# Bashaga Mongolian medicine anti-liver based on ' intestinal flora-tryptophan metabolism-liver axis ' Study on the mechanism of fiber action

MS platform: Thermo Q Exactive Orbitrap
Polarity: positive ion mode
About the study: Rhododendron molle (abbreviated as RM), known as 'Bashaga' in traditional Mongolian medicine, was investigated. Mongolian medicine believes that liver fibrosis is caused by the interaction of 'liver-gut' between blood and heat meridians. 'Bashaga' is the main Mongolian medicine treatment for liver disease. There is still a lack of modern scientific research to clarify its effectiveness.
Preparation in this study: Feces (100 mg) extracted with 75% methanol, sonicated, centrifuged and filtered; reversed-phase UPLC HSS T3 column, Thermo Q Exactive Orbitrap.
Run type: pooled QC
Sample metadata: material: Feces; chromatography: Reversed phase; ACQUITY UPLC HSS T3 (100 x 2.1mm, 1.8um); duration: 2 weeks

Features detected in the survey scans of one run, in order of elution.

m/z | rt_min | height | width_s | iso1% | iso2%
319.248 | 9.37 | 4.4e5 | 6 | - | -
363.289 | 9.37 | 2.9e5 | 13 | - | -
447.347 | 9.37 | 1.7e5 | 19 | - | -
367.336 | 9.37 | 1.6e5 | 11 | - | -
469.330 | 9.41 | 1.6e6 | 13 | 38 | -
403.358 | 9.41 | 1.1e6 | 9 | - | -
525.340 | 9.41 | 6.9e5 | 11 | - | -
501.356 | 9.41 | 6.6e5 | 11 | - | -
461.363 | 9.41 | 2.9e5 | 17 | - | -
543.368 | 9.41 | 2.6e5 | 11 | - | -
561.378 | 9.41 | 1.8e5 | 11 | - | -
891.521 | 9.41 | 1.6e5 | 13 | - | -
550.387 | 9.45 | 1.6e6 | 11 | 34 | -
429.337 | 9.45 | 1.3e6 | 9 | 34 | -
406.332 | 9.45 | 1.1e6 | 6 | - | -
649.450 | 9.45 | 8.9e5 | 9 | - | -
702.500 | 9.45 | 6.1e5 | 9 | - | -
451.319 | 9.45 | 4.5e5 | 9 | - | -
627.468 | 9.45 | 3.8e5 | 9 | - | -
776.440 | 9.45 | 2.0e5 | 11 | - | -
280.264 | 9.48 | 1.3e6 | 17 | 25 | -
605.423 | 9.48 | 8.8e5 | 6 | 36 | -
237.222 | 9.48 | 7.8e5 | 13 | - | -
373.310 | 9.48 | 6.7e5 | 21 | - | -
583.443 | 9.48 | 5.2e5 | 9 | - | -
490.363 | 9.48 | 4.9e5 | 9 | - | -
219.211 | 9.48 | 4.2e5 | 21 | - | -
391.284 | 9.48 | 3.5e5 | 6 | - | -
455.352 | 9.52 | 2.3e6 | 9 | 33 | -
269.248 | 9.52 | 1.3e6 | 9 | - | -
658.474 | 9.52 | 1.0e6 | 11 | 33 | -
561.398 | 9.52 | 9.9e5 | 15 | 20 | -
269.284 | 9.52 | 9.2e5 | 11 | - | -
388.223 | 9.52 | 8.9e5 | 28 | 63 | -
397.311 | 9.52 | 7.0e5 | 9 | - | -
307.263 | 9.52 | 6.3e5 | 11 | - | -
200.230 | 9.52 | 5.8e5 | 21 | - | -
354.373 | 9.52 | 4.3e5 | 19 | - | -
481.328 | 9.52 | 2.7e5 | 15 | - | -
247.167 | 9.52 | 2.0e5 | 21 | - | -
